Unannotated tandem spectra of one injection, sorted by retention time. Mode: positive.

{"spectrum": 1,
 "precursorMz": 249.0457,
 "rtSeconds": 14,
 "peaks": [[147.0137,100],[119.0192,80],[173.0302,79],[129.0040,66],[161.0297,61],[131.0193,59],[143.0184,49],[149.0280,38],[101.0097,34],[155.0196,30],[113.0089,25],[137.0286,23],[185.0295,18],[159.0122,15],[177.0240,15],[171.0139,14],[148.0129,14],[145.0333,14],[120.0206,12],[175.0269,12],[102.0084,10],[121.0144,10]]}

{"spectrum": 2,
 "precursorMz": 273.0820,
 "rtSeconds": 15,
 "peaks": [[173.0305,100],[161.0298,82],[143.0182,53],[155.0190,52],[203.0423,41],[185.0285,31],[174.0307,22],[144.0212,15],[131.0184,14],[157.0338,14],[221.0512,13],[162.0291,12],[191.0410,12],[145.0335,12],[245.0506,10],[163.0249,10],[145.0173,10],[127.0349,10],[113.0070,9],[119.0224,9],[147.0410,9],[192.0532,9]]}

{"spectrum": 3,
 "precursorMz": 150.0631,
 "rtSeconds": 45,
 "peaks": [[105.0352,100],[95.0497,36],[77.0403,14],[106.0372,7],[96.0542,4]]}

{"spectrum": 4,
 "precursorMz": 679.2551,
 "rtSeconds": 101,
 "peaks": [[365.1379,100],[337.1052,45],[366.1409,26],[338.1071,11]]}

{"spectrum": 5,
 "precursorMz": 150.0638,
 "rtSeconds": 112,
 "peaks": [[105.0357,100],[95.0507,20],[77.0410,12],[106.0456,5]]}

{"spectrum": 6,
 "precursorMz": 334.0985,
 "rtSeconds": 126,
 "peaks": [[149.0613,100],[105.0350,32],[150.0636,11]]}

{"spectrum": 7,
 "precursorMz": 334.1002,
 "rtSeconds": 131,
 "peaks": [[149.0604,100],[105.0346,29],[150.0632,11]]}

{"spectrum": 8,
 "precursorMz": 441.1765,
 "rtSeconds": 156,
 "peaks": [[441.1774,100],[243.0548,9],[252.1275,9],[251.1269,8],[185.0453,6],[233.0770,6],[261.0660,6],[269.0475,5],[105.0369,5],[215.0224,4],[201.0366,4]]}

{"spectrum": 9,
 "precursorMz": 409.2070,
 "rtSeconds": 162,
 "peaks": [[409.2047,100],[391.1967,81],[392.2004,14],[407.1944,10],[209.0796,4]]}

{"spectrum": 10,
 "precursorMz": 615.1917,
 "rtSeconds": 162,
 "peaks": [[337.1068,100],[338.1100,26],[301.0774,11]]}

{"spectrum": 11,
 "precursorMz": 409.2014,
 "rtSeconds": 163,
 "peaks": [[409.1970,100],[391.1984,59],[392.2001,13],[203.0544,8],[124.0396,7],[243.0533,7],[407.1916,7],[201.0410,6],[141.0566,5],[268.0837,4]]}

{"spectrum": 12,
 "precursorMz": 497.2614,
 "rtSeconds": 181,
 "peaks": [[497.2608,100],[479.2534,42],[137.0601,28],[495.2438,20],[267.1609,17],[480.2554,15],[271.1024,12],[337.1103,8],[265.1441,7],[249.0752,7],[267.1251,6],[251.1169,6],[281.1379,5],[269.1413,5],[255.1244,5],[481.2762,5],[122.0388,5],[257.1372,5]]}

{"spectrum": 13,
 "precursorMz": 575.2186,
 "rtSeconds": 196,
 "peaks": [[575.2183,100],[337.1092,11],[365.1423,9],[249.1152,9],[261.1119,4],[495.1645,4],[250.1177,3],[265.1448,2],[251.1195,2],[366.1467,2],[443.1760,2],[307.1536,2],[181.0506,2],[167.0754,1],[496.1609,1],[338.1202,1],[397.1344,1],[247.0964,1],[133.0813,1],[363.1387,1],[301.0924,1],[265.1067,1]]}

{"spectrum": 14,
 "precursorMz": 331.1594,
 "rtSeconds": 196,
 "peaks": [[149.0609,100],[137.0612,33],[105.0357,22],[151.0769,17],[227.1088,15],[253.0884,11],[195.0832,11],[253.1247,10],[223.0782,9],[225.0965,8],[255.1048,8],[221.0987,7],[267.1031,7],[189.0919,7],[285.1160,6],[150.0682,6],[119.0511,6],[221.0623,6],[193.1032,6],[163.0787,6],[161.0602,6],[157.0654,5]]}

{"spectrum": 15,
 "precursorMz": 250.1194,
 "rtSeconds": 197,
 "peaks": [[159.0817,100],[129.0718,89],[141.0730,67],[187.0772,59],[157.0679,54],[144.0585,53],[204.0801,50],[170.0744,50],[161.0619,41],[131.0873,40],[171.0825,40],[128.0639,39],[142.0789,38],[203.0721,33],[158.0743,31],[189.0562,28],[175.0774,27],[161.0997,27],[173.0635,24],[115.0562,24],[145.0663,23],[189.0920,23]]}

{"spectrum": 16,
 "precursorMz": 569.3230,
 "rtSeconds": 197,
 "peaks": [[569.3226,100],[249.1155,12],[250.1178,2],[337.1095,1],[307.1562,1],[219.1046,1],[323.1505,1]]}

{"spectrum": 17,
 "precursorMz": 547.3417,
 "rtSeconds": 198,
 "peaks": [[337.1098,100],[545.2090,32],[133.0886,28],[307.1570,28],[285.1340,19],[267.1591,18],[177.1149,17],[338.1118,17],[319.1089,16],[89.0627,13],[233.0812,9],[291.1241,9],[305.1372,7],[249.1159,7],[283.1581,6],[320.1139,6],[545.2667,6],[301.1026,5],[205.0551,5],[339.1140,5],[307.1181,4]]}

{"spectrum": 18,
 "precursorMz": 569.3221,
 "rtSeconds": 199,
 "peaks": [[569.3235,100],[249.1165,20],[250.1191,4],[267.1634,4],[323.1515,3],[307.1554,2],[365.1434,1],[268.1631,1],[337.1061,1],[251.1291,1],[329.1302,1]]}

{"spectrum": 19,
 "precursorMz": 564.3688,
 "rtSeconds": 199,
 "peaks": [[267.1611,100],[133.0874,77],[337.1106,73],[249.1172,58],[177.1162,40],[89.0627,36],[301.1347,27],[323.1503,26],[321.1379,21],[319.1095,21],[307.1527,19],[268.1682,15],[547.3397,15],[301.1003,13],[181.0513,12],[249.0706,12],[338.0997,8],[365.1430,8],[366.1435,7],[287.1157,7],[320.1152,7],[283.1236,7]]}

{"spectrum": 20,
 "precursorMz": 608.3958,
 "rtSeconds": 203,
 "peaks": [[267.1604,100],[133.0885,36],[365.1429,15],[268.1632,14],[89.0623,13],[177.1147,12],[591.3677,8]]}

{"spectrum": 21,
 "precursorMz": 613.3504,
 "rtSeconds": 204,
 "peaks": [[613.3511,100],[267.1619,12],[268.1632,6],[319.1109,5],[301.1023,3],[367.1821,2],[369.2325,2],[263.0828,1],[365.1415,1],[351.1863,1],[245.0747,1],[181.0524,1],[366.1492,1],[269.1726,1],[299.1290,1],[320.1178,1],[264.0889,1],[353.2004,1],[337.1070,1],[297.1360,1],[349.1678,1]]}

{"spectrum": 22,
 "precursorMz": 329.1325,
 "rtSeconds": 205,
 "peaks": [[149.0619,100],[105.0344,23],[301.1367,23],[247.0894,18],[203.0629,14],[283.1254,10],[229.0790,9],[150.0641,5],[221.0730,5],[125.0639,5],[185.0517,4]]}

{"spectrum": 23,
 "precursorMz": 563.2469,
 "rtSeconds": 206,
 "peaks": [[319.1116,100],[301.1005,33],[263.0837,20],[267.1593,16],[337.1113,15],[247.0983,14],[320.1147,12],[245.0742,11],[321.1321,8],[563.2466,6],[302.1046,6]]}

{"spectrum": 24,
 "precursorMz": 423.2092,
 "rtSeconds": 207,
 "peaks": [[167.0730,100],[168.0766,11],[193.0895,10],[163.0783,6],[161.0625,5],[131.0518,4]]}

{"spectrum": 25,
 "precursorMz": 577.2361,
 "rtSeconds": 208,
 "peaks": [[577.2343,100],[267.1606,35],[337.1104,24],[265.1440,10],[365.1423,9],[307.1578,5],[263.1310,4],[338.1145,4],[268.1651,3],[317.0712,3],[366.1452,2],[261.1145,2],[291.1235,2],[167.0723,2],[335.1532,2]]}

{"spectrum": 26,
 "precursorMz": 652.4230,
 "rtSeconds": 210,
 "peaks": [[337.1103,100],[338.1144,19],[469.2198,8],[133.0880,5]]}

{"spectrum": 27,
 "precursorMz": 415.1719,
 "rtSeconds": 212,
 "peaks": [[263.0850,100],[245.0743,88],[227.0631,32],[264.0897,11],[246.0783,11],[415.1719,7],[281.0948,7],[209.0522,5],[173.0621,5]]}

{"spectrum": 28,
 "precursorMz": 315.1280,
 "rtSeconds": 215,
 "peaks": [[149.0626,100],[105.0359,31],[107.0521,15],[150.0653,7],[245.0742,6],[263.0851,6],[133.0683,5]]}

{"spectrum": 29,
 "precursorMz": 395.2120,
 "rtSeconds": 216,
 "peaks": [[395.2114,100],[393.1890,9],[151.0433,8],[211.1002,7],[263.0810,6],[245.0727,5],[227.0629,3],[178.0636,3]]}

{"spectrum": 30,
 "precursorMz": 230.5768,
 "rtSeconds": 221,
 "peaks": [[105.0366,100],[215.0278,97],[197.0163,66],[149.0630,61],[179.0056,35],[160.9943,16],[216.0305,10],[95.0518,9],[150.0669,9],[77.0410,9],[106.0397,8],[198.0197,7],[163.0303,4],[119.0049,4],[56.9700,4]]}

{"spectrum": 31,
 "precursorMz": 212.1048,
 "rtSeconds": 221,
 "peaks": [[105.0366,100],[149.0631,62],[106.0401,10],[95.0521,9],[150.0665,8],[77.0417,5]]}

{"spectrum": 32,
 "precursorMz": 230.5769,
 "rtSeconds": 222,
 "peaks": [[105.0367,100],[215.0277,96],[197.0169,72],[149.0633,58],[179.0061,34],[160.9950,14],[95.0521,12],[106.0397,10],[216.0306,9],[163.0314,8],[150.0670,8],[198.0216,7],[77.0417,6],[181.0430,4]]}

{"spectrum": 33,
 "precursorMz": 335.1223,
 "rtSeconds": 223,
 "peaks": [[230.0753,100],[105.0365,69],[215.0275,59],[285.0709,49],[197.0166,38],[267.0604,32],[179.0059,19],[149.0636,18],[163.0316,18],[181.0425,14],[207.0588,12],[160.9949,9],[225.0694,9],[145.0205,7],[249.0500,6],[286.0752,6],[106.0396,5],[216.0303,5],[231.0777,4],[233.0386,4]]}

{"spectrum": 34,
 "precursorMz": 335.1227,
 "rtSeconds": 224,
 "peaks": [[230.0755,100],[105.0366,78],[215.0276,63],[285.0710,53],[197.0168,43],[267.0600,36],[179.0056,23],[149.0638,20],[163.0317,20],[181.0424,15],[207.0586,13],[160.9955,10],[225.0700,9],[145.0206,8],[106.0401,7],[216.0316,6],[249.0486,6],[286.0742,6],[231.0783,6],[233.0383,4]]}

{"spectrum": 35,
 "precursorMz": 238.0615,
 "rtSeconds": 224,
 "peaks": [[105.0364,100],[150.9876,66],[168.9991,30],[149.0636,30],[212.9885,21],[106.0400,15],[95.0531,14],[195.0112,9],[215.0289,8],[197.0145,5],[148.9940,5],[231.0003,5],[77.0405,5]]}

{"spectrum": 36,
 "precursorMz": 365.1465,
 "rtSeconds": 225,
 "peaks": [[365.1426,100],[349.2095,99],[215.0287,53],[105.0370,48],[197.0154,25],[285.0745,24],[186.0645,23],[149.0672,22],[363.1848,22],[163.0802,17],[267.0614,16],[179.0025,15],[125.1003,15],[123.0804,14],[230.0732,14],[233.0866,13],[223.0891,13]]}

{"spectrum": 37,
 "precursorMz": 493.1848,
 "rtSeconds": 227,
 "peaks": [[301.1031,100],[285.0710,39],[319.1128,32],[215.0277,26],[267.0609,24],[283.0909,22],[303.0370,18],[302.1061,16],[197.0180,13],[181.0531,12],[151.0420,10],[179.0052,6],[320.1173,5],[257.1126,5],[275.1228,5],[233.0851,5],[286.0747,4],[283.1584,4]]}

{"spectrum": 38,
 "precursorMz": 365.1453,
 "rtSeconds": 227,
 "peaks": [[365.1454,100],[251.1297,89],[349.2070,88],[105.0387,28],[249.1503,28],[149.0634,25],[285.0704,24],[197.0148,24],[363.1800,17],[179.0112,17],[293.1463,17],[309.1792,16],[230.0633,15],[233.1252,15],[215.0293,15],[265.1490,13],[95.0530,13]]}

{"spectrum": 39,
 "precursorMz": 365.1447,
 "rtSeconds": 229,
 "peaks": [[251.1308,100],[365.1447,79],[349.2063,49],[215.0290,29],[309.1703,23],[179.0055,22],[197.0155,19],[363.1846,14],[293.1432,13],[347.1919,13],[105.0404,12],[252.1332,10],[145.1064,9],[265.1480,9],[267.0619,9],[233.0785,9],[291.1592,8]]}

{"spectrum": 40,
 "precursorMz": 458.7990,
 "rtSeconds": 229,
 "peaks": [[233.0840,100],[251.1660,41],[89.0628,31],[177.1162,24],[133.0893,19],[251.1299,16],[249.1517,15],[234.0872,12],[457.2420,12],[124.0851,11],[247.0965,10],[421.1609,10],[247.1384,10],[102.0715,8],[247.0638,7],[245.0751,6],[229.0778,6],[267.0576,6],[283.0311,6],[249.1217,6],[215.0279,6],[221.1424,5]]}

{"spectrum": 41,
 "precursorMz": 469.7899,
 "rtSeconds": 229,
 "peaks": [[467.2701,100],[261.1178,91],[133.0894,91],[233.0834,75],[89.0625,62],[177.1170,42],[144.0801,37],[277.1049,33],[131.0799,31],[468.2842,25],[166.0965,25],[283.0338,20],[393.2044,19],[221.1363,19],[247.0894,19],[259.0976,18],[467.1935,18],[303.1204,17],[262.1205,17],[124.0879,16],[102.0710,15],[263.0940,15]]}

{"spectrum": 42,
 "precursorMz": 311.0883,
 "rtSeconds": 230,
 "peaks": [[156.0804,100],[156.0148,42],[108.0469,33],[311.0894,20],[92.0527,18],[149.0627,11],[154.0652,11],[245.1079,10],[173.0621,8],[218.0273,8],[155.0715,6],[157.0836,6],[105.0364,5],[127.0530,5],[230.0854,4]]}

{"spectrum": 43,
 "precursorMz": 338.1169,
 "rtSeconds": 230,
 "peaks": [[215.0270,100],[338.1173,76],[285.0738,66],[197.0162,64],[336.1933,56],[267.0603,46],[335.1926,40],[105.0369,38],[221.0829,32],[230.0880,30],[231.0779,29],[179.0078,28],[163.0799,25],[319.1580,24],[123.0855,21],[207.0551,20],[229.0937,20]]}

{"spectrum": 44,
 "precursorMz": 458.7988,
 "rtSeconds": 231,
 "peaks": [[233.0838,100],[249.1512,22],[234.0871,12],[89.0625,8],[133.0895,7],[267.0618,7],[285.0688,6],[251.1624,5],[251.1311,5],[247.0942,4],[179.0073,4]]}

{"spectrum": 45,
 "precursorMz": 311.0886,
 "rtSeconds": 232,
 "peaks": [[156.0804,100],[156.0152,39],[108.0476,37],[311.0883,18],[92.0523,17],[154.0646,11],[245.1080,9],[155.0714,8],[218.0291,8],[173.0621,7],[157.0826,6],[149.0627,6],[105.0361,4],[230.0849,4]]}

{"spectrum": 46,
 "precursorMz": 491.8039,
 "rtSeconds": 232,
 "peaks": [[89.0629,100],[285.0720,98],[133.0893,90],[177.1161,82],[301.1020,81],[303.0399,72],[267.0582,58],[215.0298,54],[469.2591,42],[283.1568,38],[144.0789,36],[233.0840,36],[146.0972,32],[149.0626,32],[281.1804,31],[303.0873,31],[124.0831,30],[188.1105,29],[277.1036,29],[197.0188,28],[303.1537,27],[489.2853,26]]}

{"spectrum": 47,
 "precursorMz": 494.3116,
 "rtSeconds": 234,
 "peaks": [[285.0710,100],[133.0886,77],[233.0837,65],[267.0604,63],[215.0266,56],[89.0621,47],[491.2735,35],[303.0392,35],[177.1178,29],[124.0842,26],[283.1541,22],[111.0753,22],[102.0738,20],[491.7761,19],[285.0295,19],[197.0177,18],[249.0497,17],[281.1453,16],[305.0378,15],[492.2783,15],[179.0086,14],[277.1140,13]]}

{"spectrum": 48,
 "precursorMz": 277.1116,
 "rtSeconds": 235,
 "peaks": [[277.1119,100],[160.1146,11],[149.1028,8],[177.1135,8],[151.1116,6],[160.9985,6],[135.0851,6],[215.0623,6],[215.0259,6],[129.0739,5]]}

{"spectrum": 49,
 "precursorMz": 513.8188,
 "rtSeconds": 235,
 "peaks": [[305.1426,100],[133.0901,79],[233.0833,27],[89.0614,25],[177.1149,23],[124.0816,20],[135.1198,18],[306.1457,16],[193.1631,15],[285.0721,14],[267.0607,13],[303.1302,13],[215.0241,13],[102.0691,12],[277.1072,11],[283.0382,11],[87.0474,10],[178.1220,10],[211.1708,9],[144.0780,8],[137.0994,8],[166.0945,8]]}

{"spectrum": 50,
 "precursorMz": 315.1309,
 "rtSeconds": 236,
 "peaks": [[149.0631,100],[105.0365,28],[107.0521,11],[150.0668,7]]}

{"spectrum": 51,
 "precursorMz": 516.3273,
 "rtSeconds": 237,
 "peaks": [[305.1432,100],[133.0901,58],[89.0636,33],[177.1159,26],[233.0833,16],[306.1466,15],[513.7916,12],[211.1750,10],[305.1061,10],[124.0841,9],[102.0718,8],[307.1592,8],[73.0329,8],[146.0991,8],[513.2923,7],[80.0570,7],[285.0714,7],[215.0303,6],[127.0399,6],[155.1107,6],[131.0719,6],[135.1188,6]]}

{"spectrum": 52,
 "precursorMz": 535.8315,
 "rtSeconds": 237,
 "peaks": [[133.0892,100],[325.1345,88],[144.0829,55],[89.0627,46],[177.1181,42],[337.1120,39],[166.0927,27],[326.1375,26],[323.1555,21],[188.1086,19],[221.1454,17],[277.1053,17],[181.0554,16],[124.0831,15],[533.3052,15],[102.0715,14],[325.2136,12],[534.2836,12],[233.0839,12],[295.1582,12],[178.1240,11],[267.1621,11]]}

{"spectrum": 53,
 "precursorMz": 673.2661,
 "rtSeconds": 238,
 "peaks": [[181.0540,100],[182.0578,13],[325.0988,10],[199.0641,9],[343.1114,7],[331.1613,5],[155.0746,4]]}

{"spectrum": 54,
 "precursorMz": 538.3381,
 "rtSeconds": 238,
 "peaks": [[325.1358,100],[133.0898,85],[535.3000,46],[177.1152,39],[102.0705,37],[89.0628,34],[337.1119,30],[535.8012,28],[124.0847,25],[230.0735,25],[326.1350,24],[265.1097,21],[80.0579,21],[277.1050,18],[131.0761,15],[536.3109,15],[261.1094,15],[333.1763,15],[144.0822,14],[166.0920,14],[285.0764,13],[146.0965,12]]}

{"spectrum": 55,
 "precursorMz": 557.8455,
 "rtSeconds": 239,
 "peaks": [[133.0893,100],[277.1060,77],[144.0794,75],[89.0635,74],[177.1162,67],[259.0939,35],[555.2054,24],[349.1721,23],[166.0939,20],[349.2036,19],[351.1860,18],[102.0715,17],[347.1678,16],[149.0619,15],[556.2899,15],[265.1721,14],[351.2291,12],[210.1200,12],[233.0806,12],[124.0859,12],[556.2028,12],[87.0479,12]]}

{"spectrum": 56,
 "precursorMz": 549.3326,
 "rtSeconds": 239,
 "peaks": [[337.1133,100],[338.1165,19],[233.0844,17],[133.0896,7],[89.0633,5]]}

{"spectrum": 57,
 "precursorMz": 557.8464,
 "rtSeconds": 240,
 "peaks": [[133.0898,100],[89.0636,44],[177.1160,38],[349.1722,33],[166.0972,30],[102.0708,28],[124.0848,26],[149.0635,26],[277.1078,23],[233.0848,21],[155.1030,16],[555.2074,15],[337.1147,15],[259.0923,14],[144.0805,14],[188.1075,13],[335.1919,13],[131.0733,12],[221.1495,11],[351.2248,10],[347.1631,10],[247.0990,10]]}

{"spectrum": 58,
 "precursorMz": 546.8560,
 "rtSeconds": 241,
 "peaks": [[337.1136,100],[338.1167,23],[233.0844,13]]}

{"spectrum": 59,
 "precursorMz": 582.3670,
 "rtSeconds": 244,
 "peaks": [[267.1643,100],[133.0885,99],[337.1100,72],[89.0626,66],[124.0837,60],[265.1463,50],[144.0833,42],[102.0695,42],[177.1174,41],[579.3320,39],[155.1026,29],[73.0317,24],[338.1190,23],[375.1907,21],[580.3755,19],[209.0840,19],[365.1970,17],[579.8277,17],[277.1421,16],[521.3253,15]]}

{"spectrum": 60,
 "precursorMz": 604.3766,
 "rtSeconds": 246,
 "peaks": [[133.0901,100],[89.0630,52],[177.1157,50],[337.1137,32],[124.0831,30],[102.0720,29],[601.3415,24],[601.8434,18],[409.0647,16],[291.1619,15],[365.1494,14],[144.0806,14],[87.0464,13],[289.1487,12],[188.1071,11],[287.1325,11],[349.2098,11],[293.1589,9],[377.1749,9],[391.0535,9],[166.0890,9],[305.1397,9]]}

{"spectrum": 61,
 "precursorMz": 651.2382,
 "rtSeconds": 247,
 "peaks": [[337.1143,100],[648.3795,30],[648.8812,21],[338.1169,17],[649.3823,8]]}

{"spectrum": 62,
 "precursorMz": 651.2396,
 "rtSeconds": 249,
 "peaks": [[337.1140,100],[338.1171,19],[648.3785,16],[648.8811,11],[649.3862,5]]}

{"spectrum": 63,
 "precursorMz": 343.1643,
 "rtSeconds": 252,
 "peaks": [[163.0802,100],[105.0370,95],[181.0542,52],[145.0687,15],[140.0511,10],[164.0837,10],[182.0584,10],[155.1105,9],[153.0582,8],[106.0387,6],[155.0750,6],[119.0885,5],[93.0736,5],[105.0737,5],[127.1124,5],[221.1203,5],[247.0896,5],[133.0994,5],[209.1222,4],[95.0516,4]]}

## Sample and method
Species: Homo sapiens
Mass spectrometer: maXis
Study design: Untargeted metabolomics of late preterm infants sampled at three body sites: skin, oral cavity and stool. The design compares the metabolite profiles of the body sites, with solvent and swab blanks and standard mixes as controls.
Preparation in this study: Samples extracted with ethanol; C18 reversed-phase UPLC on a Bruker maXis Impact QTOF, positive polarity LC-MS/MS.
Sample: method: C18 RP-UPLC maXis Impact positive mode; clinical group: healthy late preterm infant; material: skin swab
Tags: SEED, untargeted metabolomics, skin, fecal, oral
